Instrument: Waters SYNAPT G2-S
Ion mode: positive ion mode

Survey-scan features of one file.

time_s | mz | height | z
541 | 570.457 | 6.6e3 | 1
542 | 526.430 | 8.3e3 | 1
543 | 377.326 | 9.0e3 | 1
543 | 421.352 | 7.6e3 | 1
543 | 482.405 | 5.8e3 | 1
556 | 628.499 | 6.8e3 | 1
557 | 770.561 | 6.1e3 | 1
557 | 540.446 | 5.7e3 | 1
558 | 726.535 | 7.8e3 | 1
558 | 496.421 | 6.2e3 | 1
559 | 391.341 | 9.4e3 | -
559 | 682.509 | 8.5e3 | 1
559 | 638.483 | 6.4e3 | 1
561 | 368.425 | 7.5e3 | 1
576 | 689.489 | 6.9e3 | 2
577 | 667.477 | 9.3e3 | 2
578 | 645.464 | 1.2e4 | 2
579 | 623.452 | 1.3e4 | 2
580 | 601.438 | 1.4e4 | 1
581 | 579.425 | 1.2e4 | 2
581 | 557.412 | 1.1e4 | -
583 | 513.385 | 8.8e3 | -
588 | 832.634 | 6.6e3 | -
599 | 413.266 | 2.3e4 | 1
599 | 393.297 | 1.8e4 | 1
599 | 429.240 | 1.5e4 | 1
599 | 409.272 | 6.0e3 | -
611 | 550.628 | 6.0e4 | 1
616 | 725.519 | 5.8e3 | 2
617 | 703.506 | 7.2e3 | 2
619 | 681.493 | 9.5e3 | 2
620 | 659.480 | 1.2e4 | 2
621 | 637.466 | 1.5e4 | 2
622 | 615.454 | 1.6e4 | 2
623 | 593.441 | 1.6e4 | 2
624 | 571.428 | 1.5e4 | 2
626 | 549.415 | 1.1e4 | 2
627 | 527.402 | 9.6e3 | 2
627 | 518.888 | 5.4e3 | 2
631 | 441.297 | 9.5e3 | 1
631 | 457.271 | 7.0e3 | 1
631 | 904.691 | 5.6e3 | 1
637 | 870.649 | 6.6e3 | 1
640 | 826.623 | 8.4e3 | 1
642 | 509.323 | 4.3e4 | 1
642 | 493.349 | 2.5e4 | 1
642 | 327.253 | 1.4e4 | 1
642 | 488.394 | 1.0e4 | 1
645 | 782.597 | 9.0e3 | 1
648 | 738.572 | 6.9e3 | 1
679 | 593.417 | 7.4e3 | 1
683 | 663.453 | 9.5e3 | 1
683 | 685.435 | 8.1e3 | 1
683 | 701.408 | 6.7e3 | 1
698 | 537.355 | 8.0e4 | 1
698 | 521.380 | 3.7e4 | 1
698 | 516.425 | 2.0e4 | 1
698 | 355.284 | 1.3e4 | 1
698 | 1019.773 | 6.5e3 | 1
698 | 327.252 | 5.7e3 | 1
742 | 522.596 | 1.2e4 | 1
766 | 668.618 | 5.7e3 | 1
780 | 565.386 | 2.8e4 | 1
781 | 549.411 | 2.1e4 | 1
781 | 544.456 | 1.2e4 | 1
781 | 355.284 | 5.8e3 | 1
786 | 214.917 | 3.1e4 | -
786 | 139.988 | 1.1e4 | -
789 | 982.222 | 1.0e4 | -
789 | 1036.905 | 9.5e3 | -
789 | 1169.385 | 7.7e3 | 1
789 | 1100.596 | 6.9e3 | -
789 | 1039.457 | 6.9e3 | -
789 | 1166.328 | 6.9e3 | -
789 | 1097.717 | 6.8e3 | -
789 | 1097.659 | 6.7e3 | -
789 | 1169.260 | 6.6e3 | 1
789 | 985.432 | 6.5e3 | -
789 | 1166.079 | 6.5e3 | 3
789 | 1166.138 | 6.4e3 | -
789 | 1166.389 | 6.3e3 | -
789 | 982.070 | 5.8e3 | -
789 | 1097.482 | 5.8e3 | -
789 | 1039.343 | 5.8e3 | 2
789 | 1039.681 | 5.4e3 | -
790 | 1036.851 | 6.4e4 | -
790 | 1097.775 | 4.5e4 | -
790 | 1040.176 | 2.9e4 | -
790 | 1112.373 | 2.3e4 | -
790 | 1101.542 | 2.0e4 | -
790 | 1039.627 | 1.8e4 | 1
790 | 1100.720 | 1.8e4 | 1
790 | 1040.741 | 1.6e4 | -
790 | 1101.602 | 1.6e4 | -
790 | 1036.562 | 1.6e4 | -
790 | 1036.678 | 1.4e4 | 3
790 | 1100.478 | 1.3e4 | 1
790 | 985.751 | 1.3e4 | -
790 | 1050.412 | 1.1e4 | -
790 | 984.746 | 1.1e4 | -
790 | 1166.262 | 1.0e4 | -
790 | 1112.674 | 9.4e3 | -
790 | 1112.194 | 8.4e3 | -
790 | 1050.737 | 7.2e3 | -
790 | 985.955 | 7.0e3 | -
790 | 1170.324 | 6.9e3 | 2
790 | 1097.416 | 6.2e3 | -
790 | 1166.576 | 5.6e3 | -
792 | 1097.843 | 4.1e4 | -
792 | 1169.146 | 3.8e4 | 1
792 | 1170.200 | 3.5e4 | -
792 | 1040.235 | 3.3e4 | -
792 | 985.799 | 3.1e4 | -
792 | 1100.653 | 3.0e4 | 1
792 | 985.696 | 2.9e4 | -
792 | 985.640 | 2.9e4 | -
792 | 1170.571 | 2.9e4 | -
792 | 1040.295 | 2.8e4 | -
792 | 982.541 | 2.8e4 | -
792 | 1036.794 | 2.7e4 | -
792 | 985.486 | 2.6e4 | -
792 | 1097.552 | 2.5e4 | -
792 | 1050.626 | 2.5e4 | -
792 | 1166.197 | 2.5e4 | -
792 | 1169.073 | 2.4e4 | 1
792 | 984.851 | 2.4e4 | -
792 | 982.273 | 2.3e4 | -
792 | 982.333 | 2.3e4 | -
792 | 1037.089 | 2.2e4 | -
792 | 1039.394 | 2.1e4 | 1
792 | 985.118 | 2.1e4 | -
792 | 1039.513 | 2.1e4 | 1
792 | 1170.457 | 2.0e4 | -
792 | 982.117 | 1.9e4 | -
792 | 985.904 | 1.9e4 | -
792 | 1036.506 | 1.8e4 | 2
792 | 1039.234 | 1.8e4 | 3
792 | 1169.646 | 1.8e4 | -
792 | 1097.957 | 1.7e4 | -
792 | 1181.832 | 1.6e4 | -
792 | 1181.905 | 1.5e4 | -
792 | 1112.139 | 1.5e4 | -
792 | 1168.953 | 1.3e4 | 2
792 | 1050.790 | 1.2e4 | -
792 | 984.800 | 1.2e4 | -
792 | 1040.075 | 1.0e4 | 2
792 | 1036.623 | 9.3e3 | -
792 | 985.173 | 9.3e3 | -
792 | 1169.200 | 9.2e3 | -
792 | 985.063 | 8.1e3 | -
792 | 1181.650 | 5.8e3 | -
792 | 1168.818 | 5.6e3 | 2
793 | 1112.319 | 1.2e4 | -
793 | 1101.427 | 1.1e4 | 3
793 | 1100.764 | 1.1e4 | -
793 | 1101.834 | 1.1e4 | -
793 | 1100.964 | 9.7e3 | 3
793 | 1101.245 | 7.3e3 | -
794 | 113.964 | 1.2e4 | -
